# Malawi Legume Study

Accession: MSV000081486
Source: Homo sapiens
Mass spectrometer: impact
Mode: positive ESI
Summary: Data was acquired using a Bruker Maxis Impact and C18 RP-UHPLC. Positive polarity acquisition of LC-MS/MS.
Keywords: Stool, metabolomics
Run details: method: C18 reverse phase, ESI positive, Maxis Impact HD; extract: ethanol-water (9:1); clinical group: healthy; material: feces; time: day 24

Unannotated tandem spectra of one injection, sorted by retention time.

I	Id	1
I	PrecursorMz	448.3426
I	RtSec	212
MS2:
132.116 = 7
162.122 = 7
164.116 = 6
225.163 = 6
227.180 = 5
250.923 = 6
259.920 = 6
271.945 = 9
273.219 = 7
295.991 = 6
339.220 = 7
340.225 = 6
360.880 = 5
406.177 = 6
415.486 = 6
416.654 = 6
421.658 = 6
428.314 = 7
430.333 = 100
431.336 = 42
432.341 = 18
448.338 = 74
$$$$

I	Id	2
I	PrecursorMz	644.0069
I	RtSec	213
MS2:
110.074 = 8
178.136 = 8
180.103 = 7
184.058 = 7
201.073 = 7
219.181 = 7
223.102 = 8
331.010 = 8
380.236 = 7
442.950 = 7
461.995 = 8
474.945 = 11
481.216 = 7
483.088 = 7
484.974 = 8
522.323 = 7
545.035 = 7
580.825 = 7
584.224 = 7
640.235 = 9
641.347 = 13
644.009 = 100
$$$$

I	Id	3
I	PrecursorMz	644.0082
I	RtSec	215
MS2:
165.967 = 8
190.959 = 7
198.925 = 7
212.058 = 7
214.070 = 8
234.064 = 8
312.153 = 7
344.017 = 7
371.008 = 9
371.299 = 7
378.167 = 7
403.313 = 9
468.975 = 7
483.150 = 8
489.968 = 7
533.200 = 8
556.133 = 8
562.580 = 9
622.258 = 7
641.352 = 15
642.339 = 8
644.010 = 100
$$$$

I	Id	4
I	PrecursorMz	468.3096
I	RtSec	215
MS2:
99.987 = 10
145.104 = 13
156.075 = 15
157.021 = 11
181.090 = 9
195.020 = 12
207.007 = 9
215.125 = 10
256.108 = 10
268.192 = 11
343.090 = 11
355.114 = 11
411.674 = 10
419.099 = 11
419.176 = 9
420.296 = 14
421.981 = 10
422.308 = 17
439.437 = 15
460.665 = 14
466.290 = 36
468.305 = 100
$$$$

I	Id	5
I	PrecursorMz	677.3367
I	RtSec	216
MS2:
87.103 = 9
212.060 = 8
295.194 = 9
306.132 = 8
322.242 = 11
341.061 = 14
351.997 = 12
409.265 = 12
516.399 = 9
523.548 = 8
539.056 = 8
541.488 = 8
588.590 = 10
591.000 = 11
597.292 = 8
605.817 = 9
607.874 = 8
615.024 = 15
617.318 = 12
674.741 = 10
674.997 = 17
677.334 = 100
$$$$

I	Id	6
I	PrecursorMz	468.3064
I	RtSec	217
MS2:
110.074 = 26
134.105 = 8
137.000 = 8
137.092 = 9
157.019 = 9
170.116 = 9
189.212 = 10
197.108 = 9
212.133 = 8
247.088 = 9
281.123 = 13
284.017 = 18
293.212 = 8
313.138 = 15
337.099 = 10
387.329 = 8
423.303 = 12
424.308 = 10
456.713 = 11
466.246 = 12
466.287 = 22
468.306 = 100
$$$$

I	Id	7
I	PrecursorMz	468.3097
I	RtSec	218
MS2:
110.069 = 9
112.089 = 4
158.104 = 3
174.134 = 4
247.050 = 4
248.825 = 5
251.177 = 4
277.215 = 4
343.154 = 4
345.150 = 10
375.030 = 5
386.057 = 4
386.159 = 4
393.076 = 4
407.283 = 4
421.131 = 5
422.313 = 5
427.140 = 4
439.537 = 4
444.082 = 4
466.288 = 15
468.306 = 100
$$$$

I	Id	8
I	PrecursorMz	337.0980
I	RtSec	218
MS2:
110.063 = 20
124.079 = 29
125.083 = 50
125.992 = 20
171.121 = 19
197.983 = 25
211.122 = 20
213.043 = 19
227.000 = 19
243.055 = 26
255.112 = 24
267.704 = 25
273.127 = 26
285.181 = 31
289.960 = 20
303.082 = 24
315.139 = 24
320.130 = 18
324.139 = 100
324.168 = 50
329.065 = 26
332.202 = 20
$$$$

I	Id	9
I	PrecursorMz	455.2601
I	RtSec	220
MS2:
140.062 = 6
141.069 = 6
146.999 = 6
149.002 = 6
183.040 = 5
199.141 = 5
235.189 = 6
247.062 = 6
265.147 = 6
291.995 = 6
331.187 = 6
331.324 = 6
339.945 = 6
352.964 = 7
364.284 = 9
374.203 = 6
375.735 = 7
383.098 = 6
411.264 = 12
433.394 = 6
439.733 = 7
455.258 = 100
$$$$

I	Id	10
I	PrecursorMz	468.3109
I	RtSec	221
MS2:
95.057 = 28
98.033 = 31
99.989 = 49
110.071 = 85
154.137 = 31
156.078 = 100
157.081 = 37
162.139 = 31
240.023 = 27
241.077 = 27
243.050 = 31
277.052 = 27
322.116 = 29
324.135 = 30
341.079 = 33
383.999 = 31
387.186 = 35
420.293 = 28
422.300 = 91
423.297 = 30
447.020 = 32
448.138 = 45
$$$$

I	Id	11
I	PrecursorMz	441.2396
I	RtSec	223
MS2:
136.100 = 10
144.101 = 8
156.096 = 8
178.136 = 9
193.090 = 11
197.995 = 12
232.083 = 9
239.076 = 9
240.883 = 8
251.096 = 9
262.170 = 9
271.054 = 8
284.118 = 9
315.146 = 11
328.100 = 8
349.961 = 8
356.397 = 9
383.119 = 9
403.865 = 9
411.053 = 9
423.222 = 28
441.236 = 100
$$$$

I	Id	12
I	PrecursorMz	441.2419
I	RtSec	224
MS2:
81.071 = 9
116.070 = 8
131.001 = 9
178.064 = 10
187.132 = 9
193.094 = 9
219.144 = 9
221.101 = 10
232.946 = 10
248.001 = 11
317.359 = 9
321.133 = 8
361.964 = 11
369.411 = 11
380.243 = 15
387.963 = 9
398.062 = 11
409.131 = 8
413.061 = 9
423.248 = 12
438.294 = 15
441.245 = 100
$$$$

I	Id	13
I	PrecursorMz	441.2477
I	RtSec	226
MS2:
149.081 = 7
177.057 = 18
177.142 = 8
196.120 = 7
207.058 = 7
224.093 = 8
299.109 = 7
302.948 = 8
304.064 = 7
357.229 = 15
359.242 = 7
378.101 = 7
387.886 = 9
397.246 = 8
408.733 = 8
419.175 = 7
424.229 = 9
432.954 = 7
439.101 = 8
439.171 = 8
439.237 = 9
441.242 = 100
$$$$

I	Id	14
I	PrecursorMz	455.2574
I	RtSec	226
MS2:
140.074 = 9
145.085 = 4
149.110 = 4
175.150 = 4
189.066 = 4
191.150 = 4
220.063 = 4
247.183 = 4
256.935 = 4
281.125 = 6
294.129 = 4
295.147 = 5
346.072 = 4
349.984 = 4
351.029 = 4
359.266 = 5
375.251 = 5
375.285 = 5
409.031 = 5
437.249 = 10
438.159 = 4
455.258 = 100
$$$$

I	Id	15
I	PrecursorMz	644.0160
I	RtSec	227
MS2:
161.064 = 10
173.068 = 9
217.077 = 10
267.128 = 9
310.998 = 10
320.704 = 8
354.149 = 9
367.016 = 10
424.801 = 8
447.045 = 13
459.086 = 8
459.232 = 10
517.000 = 10
520.106 = 10
544.458 = 11
591.326 = 9
601.944 = 8
607.652 = 9
614.020 = 11
623.060 = 10
640.938 = 9
644.010 = 100
$$$$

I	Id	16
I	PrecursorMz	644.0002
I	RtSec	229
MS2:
183.115 = 13
215.142 = 9
254.920 = 11
276.080 = 10
307.205 = 9
307.239 = 11
351.689 = 12
382.113 = 10
408.801 = 9
455.243 = 12
468.100 = 11
527.800 = 11
532.652 = 10
535.177 = 9
544.225 = 10
550.461 = 10
559.227 = 9
565.761 = 9
581.065 = 9
620.591 = 9
640.980 = 9
644.008 = 100
$$$$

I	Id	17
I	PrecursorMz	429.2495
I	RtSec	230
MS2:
83.084 = 21
119.085 = 21
169.127 = 26
211.122 = 28
213.164 = 23
222.095 = 45
239.923 = 24
240.103 = 55
258.117 = 45
286.833 = 22
291.149 = 22
291.195 = 43
293.191 = 26
302.117 = 28
304.118 = 64
309.165 = 24
312.257 = 43
324.087 = 27
349.042 = 22
383.841 = 24
414.228 = 100
419.848 = 22
$$$$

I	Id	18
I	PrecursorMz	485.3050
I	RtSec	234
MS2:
99.988 = 20
110.067 = 28
111.115 = 22
124.068 = 29
140.108 = 24
156.068 = 23
162.105 = 20
180.102 = 22
201.057 = 21
234.171 = 23
242.167 = 24
245.180 = 21
336.025 = 23
337.108 = 22
356.982 = 24
399.028 = 22
437.072 = 27
438.300 = 39
439.303 = 29
453.540 = 24
466.269 = 30
485.308 = 100
$$$$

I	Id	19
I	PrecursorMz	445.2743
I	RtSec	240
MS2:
91.056 = 13
136.959 = 12
153.091 = 20
165.092 = 43
187.107 = 11
233.013 = 14
263.197 = 10
290.991 = 14
291.194 = 100
292.198 = 18
301.128 = 12
309.207 = 43
333.148 = 13
357.400 = 13
379.035 = 17
421.241 = 12
428.201 = 14
428.811 = 10
430.228 = 40
431.228 = 19
443.069 = 11
443.171 = 18
$$$$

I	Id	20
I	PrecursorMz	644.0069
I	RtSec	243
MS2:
131.046 = 14
148.078 = 8
186.021 = 8
247.078 = 7
249.098 = 7
304.918 = 9
315.009 = 8
347.751 = 15
349.025 = 16
354.279 = 8
360.201 = 10
392.945 = 8
397.316 = 7
404.454 = 10
432.886 = 10
433.331 = 10
461.175 = 8
486.781 = 9
555.174 = 7
615.999 = 9
642.026 = 9
644.010 = 100
$$$$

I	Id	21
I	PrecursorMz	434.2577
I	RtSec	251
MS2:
83.054 = 8
85.029 = 8
121.106 = 12
122.027 = 17
158.026 = 8
193.160 = 9
198.130 = 8
217.093 = 9
240.106 = 17
270.201 = 8
277.221 = 11
293.210 = 14
294.209 = 8
295.225 = 100
296.232 = 28
297.261 = 9
310.240 = 9
312.923 = 8
352.219 = 11
363.209 = 9
432.239 = 49
434.254 = 12
$$$$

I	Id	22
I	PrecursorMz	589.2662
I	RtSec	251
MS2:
132.013 = 5
151.108 = 5
180.101 = 9
224.104 = 5
230.999 = 5
333.185 = 11
343.164 = 100
344.172 = 48
346.188 = 11
348.198 = 5
381.312 = 5
392.201 = 6
463.207 = 6
464.217 = 27
465.212 = 5
466.234 = 11
467.232 = 5
488.267 = 9
509.144 = 7
568.224 = 5
571.259 = 8
587.287 = 13
$$$$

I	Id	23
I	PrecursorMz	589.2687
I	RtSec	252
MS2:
211.122 = 20
233.131 = 7
270.129 = 8
306.736 = 9
318.154 = 8
330.159 = 7
333.187 = 7
343.166 = 100
344.167 = 48
346.189 = 24
347.193 = 7
421.243 = 8
441.117 = 10
455.965 = 8
463.201 = 16
464.226 = 22
465.222 = 15
466.232 = 7
475.894 = 9
509.191 = 9
571.470 = 10
589.263 = 15
$$$$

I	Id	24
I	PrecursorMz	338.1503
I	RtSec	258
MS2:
82.067 = 26
127.059 = 21
140.085 = 33
165.054 = 27
166.086 = 33
189.005 = 28
195.013 = 21
195.043 = 33
220.104 = 25
226.088 = 25
243.118 = 24
248.112 = 40
257.116 = 21
259.144 = 24
261.931 = 21
268.876 = 24
294.137 = 26
294.932 = 24
308.130 = 28
309.142 = 24
320.132 = 37
338.149 = 100
$$$$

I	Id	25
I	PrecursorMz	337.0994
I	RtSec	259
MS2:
141.991 = 5
159.053 = 2
163.106 = 2
169.052 = 2
197.007 = 2
208.968 = 3
217.131 = 2
222.817 = 2
229.051 = 2
257.207 = 3
262.097 = 2
263.899 = 3
272.092 = 2
293.137 = 2
300.998 = 2
306.195 = 2
311.322 = 3
327.779 = 3
329.102 = 2
329.141 = 4
335.149 = 2
337.103 = 100
$$$$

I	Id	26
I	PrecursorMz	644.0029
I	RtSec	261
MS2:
149.006 = 7
154.940 = 10
161.003 = 9
173.010 = 8
197.045 = 7
206.103 = 10
233.161 = 7
267.044 = 7
326.057 = 7
361.012 = 7
397.776 = 7
469.001 = 7
474.403 = 8
534.604 = 7
558.546 = 7
573.203 = 7
588.809 = 8
600.973 = 7
611.211 = 8
640.365 = 9
641.749 = 7
644.008 = 100
$$$$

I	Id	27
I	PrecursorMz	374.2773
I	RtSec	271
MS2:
145.100 = 5
199.148 = 5
211.147 = 5
213.163 = 7
239.182 = 8
245.150 = 8
247.169 = 8
254.202 = 4
261.190 = 5
337.251 = 6
355.263 = 100
356.266 = 27
374.276 = 18
$$$$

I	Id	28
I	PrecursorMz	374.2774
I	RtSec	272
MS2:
133.101 = 4
145.101 = 6
159.117 = 7
171.116 = 4
185.132 = 4
199.148 = 7
213.164 = 8
227.180 = 6
239.180 = 12
245.154 = 8
254.204 = 7
273.185 = 5
337.253 = 6
355.263 = 100
356.267 = 28
374.278 = 9
$$$$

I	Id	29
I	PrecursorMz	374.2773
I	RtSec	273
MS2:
145.101 = 6
159.116 = 6
171.117 = 4
185.132 = 4
199.148 = 7
213.164 = 6
227.179 = 5
239.180 = 11
245.153 = 8
254.203 = 8
273.186 = 5
337.253 = 6
355.264 = 100
356.267 = 27
374.278 = 10
$$$$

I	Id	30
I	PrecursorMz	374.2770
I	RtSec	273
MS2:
145.100 = 5
159.116 = 5
199.146 = 6
213.162 = 6
239.179 = 9
245.155 = 5
254.202 = 6
337.252 = 8
355.264 = 100
356.267 = 27
357.268 = 4
374.276 = 10
$$$$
